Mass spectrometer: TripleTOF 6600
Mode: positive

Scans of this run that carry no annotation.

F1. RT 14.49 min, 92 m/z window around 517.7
258.276[16]|371.788[29]|404.790[28]|441.797[72]|442.797[24]|443.800[27]|444.800[17]|445.793[100]|446.792[27]|447.792[25]|449.786[74]|450.788[24]|453.780[14]|459.813[12]|463.804[16]|467.797[16]|486.817[15]|515.544[14]

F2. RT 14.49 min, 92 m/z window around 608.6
355.069[100]|441.803[41]|454.785[38]|484.728[36]|485.716[39]|504.661[34]|512.743[32]|514.709[38]|520.707[46]|520.764[42]|532.735[40]|533.778[37]|543.673[33]|549.692[36]|552.702[33]|554.733[43]|610.181[63]|615.152[38]

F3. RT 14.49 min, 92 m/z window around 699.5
440.823[54]|497.721[48]|514.707[85]|550.655[63]|582.655[52]|595.692[68]|598.726[58]|605.651[60]|606.717[100]|615.639[48]|617.629[58]|618.791[58]|619.705[48]|623.761[85]|632.628[65]|633.613[81]|646.628[60]|668.792[50]

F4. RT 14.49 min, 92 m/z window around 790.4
226.951[53]|485.728[43]|603.627[48]|616.624[87]|627.533[49]|639.688[49]|658.584[45]|665.606[58]|665.701[45]|675.645[46]|688.566[61]|688.645[69]|689.561[100]|692.722[46]|715.554[52]|726.641[47]|742.655[48]|756.644[48]

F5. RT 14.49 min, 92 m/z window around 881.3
585.570[56]|618.711[100]|639.629[59]|671.527[54]|688.658[61]|689.679[68]|691.643[61]|696.748[89]|716.644[87]|719.621[70]|724.548[63]|728.568[56]|737.631[63]|741.643[56]|752.585[71]|754.530[57]|816.608[59]|877.423[54]

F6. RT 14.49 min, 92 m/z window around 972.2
288.914[58]|643.617[62]|652.726[56]|668.537[63]|723.663[70]|755.584[82]|759.619[60]|770.587[76]|796.543[100]|804.605[62]|815.513[62]|825.685[71]|841.467[71]|853.479[60]|869.445[72]|902.573[82]|908.633[62]|951.481[59]

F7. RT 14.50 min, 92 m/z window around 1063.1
695.502[65]|712.484[82]|748.690[67]|790.456[87]|795.539[61]|813.515[62]|826.464[62]|830.660[67]|843.492[81]|844.556[72]|857.608[72]|869.462[100]|887.448[92]|912.567[88]|926.498[75]|933.479[66]|937.566[66]|978.678[72]

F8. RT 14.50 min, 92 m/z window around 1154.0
752.497[53]|764.642[75]|813.691[56]|885.558[48]|888.483[100]|892.496[48]|932.413[59]|938.527[53]|939.573[53]|959.408[50]|961.392[67]|967.518[54]|969.496[51]|974.507[54]|975.531[51]|979.436[61]|985.624[48]|1011.636[55]

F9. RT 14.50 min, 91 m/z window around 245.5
149.021[4]|182.959[6]|223.061[5]|223.984[5]|258.277[100]|259.279[16]|269.955[17]|271.953[16]|279.156[4]

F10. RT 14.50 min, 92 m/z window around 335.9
258.275[28]|281.049[100]|282.049[28]|283.043[15]|297.079[74]|298.081[24]|299.067[23]|301.138[71]|304.298[16]|309.199[13]|313.902[15]|319.221[23]|321.237[22]|335.214[14]|337.229[33]|340.354[65]|358.887[15]|360.884[19]

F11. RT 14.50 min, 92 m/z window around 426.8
149.021[63]|214.914[59]|255.189[57]|386.227[65]|392.303[54]|393.297[87]|399.345[86]|401.235[62]|403.243[53]|404.781[53]|419.242[88]|421.329[80]|425.209[83]|430.887[100]|445.116[73]|446.118[52]|449.783[66]|451.789[54]

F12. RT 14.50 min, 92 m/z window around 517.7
258.275[27]|371.791[31]|404.789[22]|439.800[13]|441.794[92]|442.802[29]|443.804[27]|445.792[100]|446.792[31]|447.791[22]|449.785[80]|450.791[17]|451.784[13]|453.781[14]|459.806[17]|467.798[20]|486.818[15]|515.549[21]

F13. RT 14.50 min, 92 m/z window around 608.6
214.916[45]|288.918[56]|355.069[100]|441.713[50]|458.848[47]|460.802[53]|480.726[60]|505.240[49]|513.767[56]|514.681[45]|516.740[45]|538.728[46]|541.738[55]|567.388[56]|572.697[56]|607.260[63]|610.184[58]|611.186[76]

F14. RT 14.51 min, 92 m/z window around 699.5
288.915[38]|494.756[35]|539.670[46]|546.123[37]|552.633[47]|579.760[38]|581.687[42]|604.518[35]|607.675[71]|608.726[100]|612.821[47]|618.692[36]|626.649[38]|629.660[52]|638.707[48]|654.679[45]|693.299[38]|693.628[38]

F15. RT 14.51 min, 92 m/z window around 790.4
288.917[86]|580.685[81]|606.789[68]|614.644[72]|620.604[77]|641.506[70]|645.654[70]|653.600[71]|676.642[64]|676.799[72]|686.867[89]|691.514[73]|698.608[73]|706.544[74]|708.642[65]|711.619[66]|734.677[100]|788.830[65]

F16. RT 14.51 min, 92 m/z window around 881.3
226.948[53]|667.569[91]|673.622[61]|684.908[55]|697.664[56]|704.563[78]|723.631[63]|731.734[76]|770.504[52]|776.568[59]|788.508[59]|798.539[83]|804.519[100]|821.580[54]|836.552[61]|841.569[99]|922.010[96]|1074.492[69]

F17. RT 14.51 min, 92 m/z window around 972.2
288.919[68]|648.522[58]|681.568[48]|687.625[48]|699.722[60]|741.585[50]|799.578[52]|829.507[49]|839.534[63]|854.442[60]|857.577[100]|866.550[60]|868.472[54]|871.638[60]|900.772[48]|926.622[55]|935.465[63]|944.792[49]

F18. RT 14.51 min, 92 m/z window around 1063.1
691.615[84]|692.718[76]|754.695[71]|756.532[79]|766.543[72]|832.434[100]|850.596[76]|853.588[76]|855.411[76]|855.600[76]|864.603[85]|877.531[77]|895.481[82]|900.448[87]|913.441[79]|929.512[79]|946.467[80]|969.463[72]

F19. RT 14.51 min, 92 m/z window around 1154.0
845.637[61]|855.573[61]|860.530[58]|877.448[70]|906.467[59]|917.424[63]|918.435[71]|933.481[56]|934.627[56]|935.336[72]|939.606[72]|949.574[65]|965.359[61]|965.556[57]|1002.265[66]|1012.348[100]|1013.576[67]|1050.459[76]

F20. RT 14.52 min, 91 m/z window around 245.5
182.959[6]|223.061[6]|223.985[4]|258.277[100]|259.279[16]|269.956[15]|271.954[15]|279.157[5]

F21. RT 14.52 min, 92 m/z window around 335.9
258.275[32]|281.048[100]|282.049[22]|283.046[14]|297.078[68]|298.079[20]|299.068[23]|301.139[54]|313.903[14]|319.221[23]|321.234[19]|335.215[12]|337.230[17]|340.353[48]|341.361[14]|342.369[16]|360.886[14]|371.095[14]

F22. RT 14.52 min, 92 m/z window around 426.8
255.193[52]|288.919[60]|385.230[63]|393.296[61]|399.191[64]|399.339[55]|401.229[70]|403.230[60]|407.804[50]|414.286[47]|421.325[80]|428.892[45]|429.084[61]|430.885[72]|434.880[55]|445.113[46]|447.797[50]|449.792[100]

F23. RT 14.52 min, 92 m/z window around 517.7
258.277[33]|371.792[20]|372.794[9]|404.790[28]|441.801[53]|442.798[24]|443.798[25]|445.795[100]|446.793[22]|447.791[19]|449.789[54]|450.790[12]|453.782[13]|459.814[10]|463.802[11]|482.818[9]|515.550[29]|519.138[9]

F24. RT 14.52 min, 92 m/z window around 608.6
288.920[78]|355.067[89]|470.763[50]|493.710[100]|497.684[49]|497.758[51]|529.672[72]|531.671[47]|546.738[59]|547.151[46]|551.636[44]|553.703[64]|558.733[54]|572.736[51]|604.667[56]|611.195[42]|616.128[51]|625.302[41]

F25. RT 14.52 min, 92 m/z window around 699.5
418.865[72]|507.801[56]|522.826[60]|547.744[64]|552.831[70]|562.738[62]|578.694[66]|586.649[60]|589.659[100]|594.716[79]|604.712[61]|606.769[68]|609.672[74]|615.716[62]|631.674[56]|638.579[63]|685.658[59]|695.571[59]

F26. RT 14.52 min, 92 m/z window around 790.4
565.645[100]|593.670[55]|617.773[71]|618.804[51]|636.690[67]|642.680[47]|652.633[52]|653.745[68]|659.666[63]|662.625[53]|667.846[48]|678.835[48]|681.654[72]|692.678[49]|694.686[49]|736.567[50]|742.698[50]|750.543[73]

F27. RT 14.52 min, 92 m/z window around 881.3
610.697[68]|613.689[79]|656.623[78]|662.708[71]|675.594[63]|676.662[64]|701.646[65]|708.717[65]|720.578[66]|744.714[100]|763.673[76]|772.702[85]|777.488[85]|779.455[64]|784.916[68]|832.782[71]|922.009[65]|923.005[74]

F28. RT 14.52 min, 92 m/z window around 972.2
645.696[65]|660.736[66]|686.718[67]|723.628[92]|730.539[69]|744.712[78]|755.583[90]|767.828[63]|772.515[71]|803.573[97]|808.600[73]|810.692[77]|816.615[73]|841.609[74]|857.503[100]|857.606[75]|858.570[67]|895.714[68]

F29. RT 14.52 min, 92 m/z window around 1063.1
718.499[62]|752.601[64]|784.576[65]|810.503[66]|825.617[67]|846.680[68]|864.552[68]|877.471[61]|889.489[100]|909.677[62]|911.438[78]|918.503[70]|934.446[99]|944.528[71]|961.536[80]|978.525[60]|991.570[65]|1001.403[65]

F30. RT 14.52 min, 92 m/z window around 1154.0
226.953[80]|800.505[84]|813.587[68]|816.503[71]|829.461[96]|860.528[83]|867.459[63]|875.594[63]|888.511[85]|898.561[71]|908.518[100]|914.456[72]|921.423[72]|940.536[65]|952.489[80]|988.450[82]|1035.416[69]|1046.320[69]
